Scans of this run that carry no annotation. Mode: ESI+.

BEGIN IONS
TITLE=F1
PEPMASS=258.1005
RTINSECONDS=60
126.159 17
150.940 14
160.954 16
179.175 17
209.876 17
221.928 15
237.764 17
258.097 999
END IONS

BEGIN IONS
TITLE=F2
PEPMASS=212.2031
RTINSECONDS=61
108.081 98
124.050 61
126.083 216
136.119 999
150.146 60
152.150 429
169.205 101
178.185 47
194.098 376
END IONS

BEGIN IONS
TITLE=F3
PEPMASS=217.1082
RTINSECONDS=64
111.102 41
125.125 94
143.163 80
155.056 527
173.085 593
189.920 77
199.178 999
END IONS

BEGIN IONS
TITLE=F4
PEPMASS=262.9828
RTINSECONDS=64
104.927 245
149.114 155
179.132 139
205.260 240
226.165 89
244.192 112
245.212 999
END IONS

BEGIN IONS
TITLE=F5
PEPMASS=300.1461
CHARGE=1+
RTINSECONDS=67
108.084 59
169.078 115
212.075 161
222.252 66
226.169 107
268.271 999
271.329 91
272.294 361
283.254 567
END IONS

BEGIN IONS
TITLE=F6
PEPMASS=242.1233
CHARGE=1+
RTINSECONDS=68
167.148 222
200.035 263
206.158 44
224.278 286
225.195 999
END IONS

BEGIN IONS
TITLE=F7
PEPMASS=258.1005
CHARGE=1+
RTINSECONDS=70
92.932 15
162.104 15
194.961 18
231.871 15
258.097 999
END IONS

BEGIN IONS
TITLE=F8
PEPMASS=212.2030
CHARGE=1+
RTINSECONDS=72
100.056 166
122.107 47
136.160 271
152.037 821
178.065 999
179.104 938
194.115 857
195.110 573
END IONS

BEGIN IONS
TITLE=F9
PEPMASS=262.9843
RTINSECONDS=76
105.044 999
113.116 135
189.212 151
245.251 275
246.264 226
END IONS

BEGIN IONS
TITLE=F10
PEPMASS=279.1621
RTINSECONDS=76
87.020 114
95.022 192
99.125 83
123.166 160
149.085 408
165.030 78
167.140 104
205.052 999
243.271 156
261.220 893
END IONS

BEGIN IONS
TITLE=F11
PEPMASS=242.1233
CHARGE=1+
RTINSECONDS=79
142.177 209
155.040 219
165.045 77
179.183 81
200.186 147
207.169 925
214.241 177
224.111 999
END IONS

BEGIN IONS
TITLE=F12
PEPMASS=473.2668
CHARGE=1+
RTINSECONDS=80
225.127 749
249.912 686
281.174 420
327.148 655
343.322 516
355.257 319
387.429 397
417.321 999
427.348 599
456.279 338
END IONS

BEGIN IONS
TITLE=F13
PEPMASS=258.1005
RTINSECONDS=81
133.874 15
258.097 999
END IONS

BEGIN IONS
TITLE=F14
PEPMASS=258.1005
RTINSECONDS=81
76.050 200
104.049 128
158.148 52
240.289 999
241.265 821
END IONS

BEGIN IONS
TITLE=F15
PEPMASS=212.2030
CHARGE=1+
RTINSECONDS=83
72.073 211
136.182 839
138.172 355
195.172 999
END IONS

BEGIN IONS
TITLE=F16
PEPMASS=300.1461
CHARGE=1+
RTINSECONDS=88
126.123 183
208.263 78
224.254 93
237.079 79
242.116 137
243.269 162
255.252 122
258.046 348
264.248 189
283.282 999
END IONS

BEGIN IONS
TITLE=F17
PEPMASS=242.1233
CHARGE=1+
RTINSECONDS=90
81.106 53
85.076 45
98.851 101
125.035 74
150.122 108
182.064 92
183.197 285
224.147 559
225.264 999
END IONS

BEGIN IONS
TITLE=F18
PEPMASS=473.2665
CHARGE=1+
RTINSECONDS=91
339.381 386
357.245 515
367.269 260
385.249 243
391.326 298
415.073 441
430.071 484
438.109 188
455.511 514
456.480 999
END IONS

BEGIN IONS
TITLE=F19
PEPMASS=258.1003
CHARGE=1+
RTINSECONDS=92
193.222 16
229.257 16
258.097 999
END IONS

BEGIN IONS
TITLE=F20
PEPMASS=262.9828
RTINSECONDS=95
105.019 999
151.136 47
173.166 65
175.012 116
203.190 183
205.057 245
244.230 420
245.302 466
246.312 112
END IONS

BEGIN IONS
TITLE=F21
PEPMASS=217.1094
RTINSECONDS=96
111.040 163
128.931 149
155.115 798
158.128 82
173.069 999
189.167 50
199.082 914
END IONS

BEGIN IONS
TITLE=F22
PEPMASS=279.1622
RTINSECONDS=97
128.987 54
145.183 143
149.100 128
150.938 63
179.029 158
205.133 999
220.055 103
221.165 200
237.003 58
261.234 211
END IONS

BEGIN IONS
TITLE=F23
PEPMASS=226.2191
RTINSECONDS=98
86.065 299
87.124 132
123.852 138
144.948 235
184.155 270
193.157 273
194.207 538
208.154 575
209.262 999
211.177 151
END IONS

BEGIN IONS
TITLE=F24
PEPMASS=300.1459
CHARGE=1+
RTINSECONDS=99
199.176 80
213.183 57
256.130 137
259.015 106
283.293 999
END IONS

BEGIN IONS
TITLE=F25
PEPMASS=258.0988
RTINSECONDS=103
90.914 17
123.939 18
168.116 15
225.040 17
258.097 999
END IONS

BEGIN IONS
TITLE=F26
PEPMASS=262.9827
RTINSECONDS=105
81.055 179
93.081 162
94.979 52
105.064 857
139.042 55
200.028 250
221.980 40
245.305 999
END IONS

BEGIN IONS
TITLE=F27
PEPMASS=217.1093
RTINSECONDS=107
111.063 113
155.080 205
158.148 176
173.145 725
176.129 47
199.022 999
END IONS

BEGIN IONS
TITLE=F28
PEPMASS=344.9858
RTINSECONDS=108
81.093 140
207.149 109
211.159 71
241.302 452
263.035 999
271.072 51
286.944 344
326.359 669
327.269 958
328.291 718
END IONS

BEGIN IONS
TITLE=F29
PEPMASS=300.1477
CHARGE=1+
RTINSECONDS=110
135.114 133
141.156 119
148.173 199
227.223 164
238.018 87
240.197 265
253.245 108
268.334 999
282.314 501
283.226 556
END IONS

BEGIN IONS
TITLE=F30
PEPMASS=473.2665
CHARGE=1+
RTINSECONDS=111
284.178 320
299.149 673
325.354 573
357.137 918
376.429 312
391.106 383
438.973 471
455.274 999
456.219 892
459.350 887
END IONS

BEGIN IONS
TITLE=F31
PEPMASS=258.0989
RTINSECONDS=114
90.062 15
101.984 15
102.139 16
156.133 13
251.826 19
258.097 999
END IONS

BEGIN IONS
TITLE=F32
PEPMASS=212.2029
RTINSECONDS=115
134.092 169
150.120 183
153.112 999
195.220 989
END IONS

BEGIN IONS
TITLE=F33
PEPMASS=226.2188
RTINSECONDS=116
86.119 670
100.088 478
122.131 363
163.829 380
168.138 216
192.930 999
194.213 648
209.148 189
END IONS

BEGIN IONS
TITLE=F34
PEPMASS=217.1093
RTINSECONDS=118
111.045 48
155.071 297
173.082 254
199.098 63
217.107 999
END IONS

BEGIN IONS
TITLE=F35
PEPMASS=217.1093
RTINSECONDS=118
111.023 70
125.167 45
129.051 233
155.140 520
158.013 235
173.155 999
199.109 713
END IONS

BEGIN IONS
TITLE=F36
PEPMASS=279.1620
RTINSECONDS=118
91.053 565
105.968 453
149.023 999
220.971 592
END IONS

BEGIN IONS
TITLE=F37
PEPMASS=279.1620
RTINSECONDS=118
123.118 48
128.971 53
149.091 346
162.178 125
203.257 77
205.046 999
221.130 139
223.055 61
260.250 99
261.284 307
END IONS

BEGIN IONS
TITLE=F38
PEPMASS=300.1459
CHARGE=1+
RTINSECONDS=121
75.060 48
109.128 252
207.251 235
213.199 173
225.286 186
241.282 58
258.253 550
268.276 883
270.309 201
283.316 999
END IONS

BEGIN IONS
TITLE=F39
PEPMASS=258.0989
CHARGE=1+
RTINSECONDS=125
100.932 16
110.879 18
176.979 19
226.165 19
258.097 999
END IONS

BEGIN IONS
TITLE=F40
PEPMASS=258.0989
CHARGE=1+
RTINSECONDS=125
94.102 512
143.173 448
157.116 328
160.059 826
173.095 226
183.167 562
212.193 382
239.208 92
241.147 999
END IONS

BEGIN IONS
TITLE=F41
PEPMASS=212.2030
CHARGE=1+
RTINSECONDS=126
72.086 315
136.054 734
151.002 165
152.137 999
153.201 429
166.170 391
179.055 527
180.167 360
194.134 202
194.861 550
END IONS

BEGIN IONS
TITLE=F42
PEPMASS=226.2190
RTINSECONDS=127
100.118 369
122.105 260
134.141 212
136.079 505
150.143 999
155.024 368
168.084 294
193.213 899
194.167 634
208.017 222
END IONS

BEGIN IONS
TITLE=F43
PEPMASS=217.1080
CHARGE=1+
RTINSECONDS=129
155.179 999
158.190 86
173.166 960
189.228 103
199.182 654
END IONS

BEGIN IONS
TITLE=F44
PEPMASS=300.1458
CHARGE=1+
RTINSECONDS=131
81.103 49
182.169 130
228.137 79
263.026 62
281.284 210
282.311 870
283.245 999
END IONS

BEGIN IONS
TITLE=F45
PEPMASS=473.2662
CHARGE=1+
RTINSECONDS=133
357.195 711
358.283 248
385.409 322
387.915 275
403.299 287
413.058 317
415.357 455
455.120 869
456.339 371
461.748 999
END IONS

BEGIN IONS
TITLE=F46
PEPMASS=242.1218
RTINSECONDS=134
102.929 8
126.918 8
207.140 18
224.166 23
225.150 14
228.904 10
242.121 999
END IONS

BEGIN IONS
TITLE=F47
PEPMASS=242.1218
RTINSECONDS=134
103.123 94
142.073 48
182.167 46
207.169 310
210.144 65
214.091 77
224.114 999
225.156 611
END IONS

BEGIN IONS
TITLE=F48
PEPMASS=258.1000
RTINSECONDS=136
71.070 229
80.061 162
104.132 266
126.099 312
201.045 154
204.090 245
226.052 385
230.205 199
240.166 999
241.222 421
END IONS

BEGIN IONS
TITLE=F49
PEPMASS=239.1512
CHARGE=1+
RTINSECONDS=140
89.059 332
133.059 999
151.101 99
177.107 334
195.096 100
221.165 111
END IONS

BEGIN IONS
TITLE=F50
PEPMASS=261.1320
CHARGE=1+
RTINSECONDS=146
127.058 101
132.986 73
155.189 73
177.181 61
200.097 999
201.185 125
225.226 66
243.134 879
END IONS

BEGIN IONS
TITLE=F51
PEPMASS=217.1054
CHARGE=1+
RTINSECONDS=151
111.113 166
125.016 57
128.053 154
155.105 430
157.874 57
173.118 442
176.019 204
181.088 53
197.900 125
199.109 999
END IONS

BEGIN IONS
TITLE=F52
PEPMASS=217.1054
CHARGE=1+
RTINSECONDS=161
111.025 120
125.008 59
129.096 96
130.077 80
155.066 677
156.154 265
170.955 57
172.032 53
173.113 295
199.146 999
END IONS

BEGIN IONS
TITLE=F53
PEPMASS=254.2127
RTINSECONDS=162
90.977 20
104.993 105
167.930 8
178.055 22
184.109 29
186.996 12
195.114 17
201.224 7
211.923 7
254.213 999
END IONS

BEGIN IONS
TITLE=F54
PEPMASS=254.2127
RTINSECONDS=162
94.026 72
105.036 68
133.121 213
172.975 501
184.206 145
187.045 999
212.251 69
220.951 42
223.248 73
236.246 296
END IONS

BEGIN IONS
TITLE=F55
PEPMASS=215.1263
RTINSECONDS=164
81.035 293
113.941 240
126.130 127
127.138 691
133.179 408
154.157 880
157.995 839
172.038 212
183.122 999
186.917 209
END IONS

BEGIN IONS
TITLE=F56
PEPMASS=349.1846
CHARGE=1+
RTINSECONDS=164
149.082 212
206.112 123
261.165 291
265.224 127
267.189 184
276.982 119
288.284 243
305.268 264
330.206 203
331.231 999
END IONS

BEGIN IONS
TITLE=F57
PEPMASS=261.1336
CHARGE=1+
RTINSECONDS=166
104.925 255
117.064 164
155.125 147
173.075 999
179.090 651
191.147 114
200.196 295
225.215 113
230.267 272
234.066 712
END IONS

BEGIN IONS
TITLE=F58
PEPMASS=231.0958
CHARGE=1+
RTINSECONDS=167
81.077 75
107.039 106
111.079 92
157.122 728
169.195 154
170.173 999
171.124 395
199.202 353
200.189 191
213.168 350
END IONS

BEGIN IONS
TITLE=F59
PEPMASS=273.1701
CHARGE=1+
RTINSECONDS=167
163.124 230
179.207 219
181.219 151
199.130 294
202.039 279
212.187 441
231.100 218
241.301 427
253.259 165
255.174 999
END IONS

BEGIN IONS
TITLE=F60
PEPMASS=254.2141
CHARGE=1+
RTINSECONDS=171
129.102 8
157.837 8
175.891 10
178.057 67
182.123 9
199.159 8
215.165 9
254.213 999
END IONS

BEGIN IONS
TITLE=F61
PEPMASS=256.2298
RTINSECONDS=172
72.001 67
113.032 69
142.167 129
196.116 57
198.254 330
220.021 149
224.223 160
236.964 180
238.250 999
239.193 225
END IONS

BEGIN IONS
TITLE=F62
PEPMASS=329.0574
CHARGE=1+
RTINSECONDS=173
237.237 50
242.995 73
244.084 90
247.107 94
251.100 183
253.006 248
268.215 999
287.245 304
297.174 53
311.328 553
END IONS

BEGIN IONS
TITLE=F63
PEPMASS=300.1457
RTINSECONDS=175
229.290 140
238.224 181
239.186 114
254.234 569
256.264 165
257.310 120
265.308 88
281.316 657
282.319 979
283.291 999
END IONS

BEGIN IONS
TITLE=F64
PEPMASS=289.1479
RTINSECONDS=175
173.180 524
207.081 999
241.064 608
END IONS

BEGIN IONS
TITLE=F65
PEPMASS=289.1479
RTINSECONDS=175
133.014 324
191.188 197
212.160 237
213.153 217
229.223 180
231.264 435
247.313 544
253.286 157
257.239 211
271.213 999
END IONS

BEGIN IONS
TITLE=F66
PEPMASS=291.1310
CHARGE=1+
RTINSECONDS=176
149.162 167
199.108 230
206.054 183
231.217 383
234.140 319
244.874 315
247.255 350
255.178 169
260.193 162
273.219 999
END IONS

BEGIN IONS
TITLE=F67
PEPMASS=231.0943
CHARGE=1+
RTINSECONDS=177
112.133 754
124.046 362
156.191 92
157.201 157
189.188 43
214.252 999
END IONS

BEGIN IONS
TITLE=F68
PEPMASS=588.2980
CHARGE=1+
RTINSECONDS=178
135.081 999
193.087 643
477.229 159
END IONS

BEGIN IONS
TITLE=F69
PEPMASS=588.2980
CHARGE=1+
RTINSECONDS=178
135.053 215
193.048 72
419.351 112
477.240 999
571.402 43
END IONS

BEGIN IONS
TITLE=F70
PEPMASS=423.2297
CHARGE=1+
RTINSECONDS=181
135.019 285
149.110 133
240.257 130
279.266 175
284.257 120
388.338 172
391.146 128
405.372 553
406.398 999
414.689 760
END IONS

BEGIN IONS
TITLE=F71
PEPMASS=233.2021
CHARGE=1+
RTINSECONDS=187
139.162 197
151.195 559
161.023 89
170.196 212
173.194 221
177.168 100
190.174 77
197.231 51
205.232 143
215.227 999
END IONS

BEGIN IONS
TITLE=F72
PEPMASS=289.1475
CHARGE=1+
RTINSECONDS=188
195.131 233
206.996 102
228.213 53
231.150 999
232.125 68
243.254 50
257.313 107
270.257 109
271.233 248
END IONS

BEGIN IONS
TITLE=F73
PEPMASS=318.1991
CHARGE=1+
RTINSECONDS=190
239.220 55
256.228 165
257.231 999
END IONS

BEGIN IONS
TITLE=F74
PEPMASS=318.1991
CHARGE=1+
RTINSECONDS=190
231.148 167
256.298 886
257.274 999
272.188 49
300.368 47
END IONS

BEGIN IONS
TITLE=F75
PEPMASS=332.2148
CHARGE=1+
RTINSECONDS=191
101.029 409
102.128 497
142.961 419
163.847 423
225.040 439
229.181 448
250.122 999
END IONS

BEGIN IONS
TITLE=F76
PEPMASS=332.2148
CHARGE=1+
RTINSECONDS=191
162.210 126
196.102 145
197.124 231
231.167 345
272.074 249
296.288 265
300.324 999
313.308 547
314.295 799
315.286 391
END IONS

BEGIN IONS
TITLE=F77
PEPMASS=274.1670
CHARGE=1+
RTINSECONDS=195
102.996 438
116.073 336
172.099 999
212.247 733
242.186 53
END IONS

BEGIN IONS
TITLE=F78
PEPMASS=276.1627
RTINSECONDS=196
162.128 313
173.218 81
177.195 151
201.259 93
212.008 69
217.203 67
218.195 999
220.241 69
258.264 512
259.300 188
END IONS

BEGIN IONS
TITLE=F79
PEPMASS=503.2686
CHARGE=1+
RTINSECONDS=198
265.232 108
277.220 82
316.968 237
398.427 65
421.095 188
445.334 110
448.279 67
484.430 77
485.451 325
486.426 999
END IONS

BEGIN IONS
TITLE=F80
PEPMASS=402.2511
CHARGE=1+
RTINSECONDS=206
129.995 48
173.099 47
174.093 66
221.084 84
317.153 65
320.335 83
338.143 56
344.316 999
384.300 528
385.316 274
END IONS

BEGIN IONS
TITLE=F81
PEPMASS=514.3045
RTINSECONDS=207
376.189 104
396.411 143
453.873 165
455.280 168
456.305 999
478.205 94
483.370 102
495.477 614
496.465 670
497.338 413
END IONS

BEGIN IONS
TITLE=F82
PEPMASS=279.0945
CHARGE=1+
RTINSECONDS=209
89.050 642
133.109 483
145.025 134
173.118 502
177.111 288
195.098 999
205.107 446
217.196 140
235.232 104
261.207 161
END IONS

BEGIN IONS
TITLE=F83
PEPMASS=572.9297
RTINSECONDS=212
313.069 175
316.969 170
318.871 999
378.922 46
384.299 46
439.080 89
479.390 58
542.693 52
555.487 259
END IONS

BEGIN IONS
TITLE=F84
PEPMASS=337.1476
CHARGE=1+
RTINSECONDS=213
279.094 999
END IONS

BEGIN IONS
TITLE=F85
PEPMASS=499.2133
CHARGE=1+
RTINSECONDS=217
135.137 145
365.194 999
405.229 246
439.202 42
441.312 41
481.366 91
END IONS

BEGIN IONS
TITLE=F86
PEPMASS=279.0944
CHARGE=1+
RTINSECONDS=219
89.051 458
129.094 86
133.118 261
173.116 382
177.108 270
195.093 999
217.163 70
235.198 53
END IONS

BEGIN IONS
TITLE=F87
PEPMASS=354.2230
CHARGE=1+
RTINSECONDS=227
118.098 125
200.242 999
240.283 171
272.286 640
273.324 124
293.347 90
309.348 89
319.383 274
336.320 338
337.379 193
END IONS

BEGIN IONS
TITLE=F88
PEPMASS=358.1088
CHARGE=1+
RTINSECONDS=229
110.927 395
183.117 382
248.040 432
253.938 511
283.231 444
296.258 482
297.263 999
306.051 441
321.831 404
END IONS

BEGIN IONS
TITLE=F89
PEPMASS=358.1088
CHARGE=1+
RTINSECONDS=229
270.953 286
283.349 83
296.253 999
297.267 102
312.174 142
313.263 97
326.372 90
339.346 88
340.366 724
341.350 151
END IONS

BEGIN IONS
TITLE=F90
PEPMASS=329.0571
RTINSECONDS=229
98.985 999
100.011 195
174.993 253
266.250 224
268.264 722
283.248 264
284.259 657
297.254 339
311.310 298
324.754 142
END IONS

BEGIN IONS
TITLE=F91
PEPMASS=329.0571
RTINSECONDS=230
183.043 72
247.054 94
250.948 238
253.101 643
255.198 102
268.317 777
282.297 98
284.298 999
310.330 200
311.340 841
END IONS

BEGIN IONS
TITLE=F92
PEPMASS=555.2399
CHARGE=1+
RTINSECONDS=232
135.067 589
271.040 718
311.067 494
365.191 225
405.293 520
421.147 999
473.305 232
497.227 222
537.015 360
537.693 648
END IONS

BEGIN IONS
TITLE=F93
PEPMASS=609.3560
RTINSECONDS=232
400.060 351
441.978 252
471.393 999
524.415 252
527.200 692
549.226 673
551.487 442
552.564 302
591.585 614
592.586 912
END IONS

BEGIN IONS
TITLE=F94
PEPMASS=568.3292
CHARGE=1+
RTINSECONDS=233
209.149 274
329.917 77
383.274 138
493.234 999
503.426 66
508.241 50
549.932 74
550.580 231
551.420 349
559.380 105
END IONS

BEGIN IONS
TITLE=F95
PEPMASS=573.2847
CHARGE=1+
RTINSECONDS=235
225.023 178
405.003 205
435.345 430
491.089 627
500.520 228
501.745 219
513.241 224
515.455 999
538.541 230
555.395 428
END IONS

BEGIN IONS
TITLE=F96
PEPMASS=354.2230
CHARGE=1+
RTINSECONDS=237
103.096 43
200.178 81
272.229 136
273.233 198
319.211 999
336.289 200
337.317 77
END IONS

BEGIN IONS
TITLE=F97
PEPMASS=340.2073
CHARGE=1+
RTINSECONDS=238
121.085 116
149.193 144
178.139 128
191.196 113
194.192 905
278.288 148
279.292 628
305.289 216
322.358 999
323.256 961
END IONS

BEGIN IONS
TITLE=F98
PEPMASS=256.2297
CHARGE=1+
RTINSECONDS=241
105.049 15
156.138 37
193.062 14
238.217 113
256.228 999
END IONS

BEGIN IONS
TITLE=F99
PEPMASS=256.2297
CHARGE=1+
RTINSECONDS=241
143.140 429
167.191 155
178.211 88
194.994 104
196.211 90
198.109 265
210.209 84
214.092 104
226.002 125
238.278 999
END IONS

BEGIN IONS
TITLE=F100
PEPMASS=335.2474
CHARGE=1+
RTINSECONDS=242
238.218 952
274.194 999
299.270 61
335.248 296
END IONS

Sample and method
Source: Homo sapiens
MS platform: LTQ Orbitrap Velos
Treatment: viral protein NSP5 C145A mutant plasmid
Material: cells
Strain: HEK293T
Time: 48 h
Dataset: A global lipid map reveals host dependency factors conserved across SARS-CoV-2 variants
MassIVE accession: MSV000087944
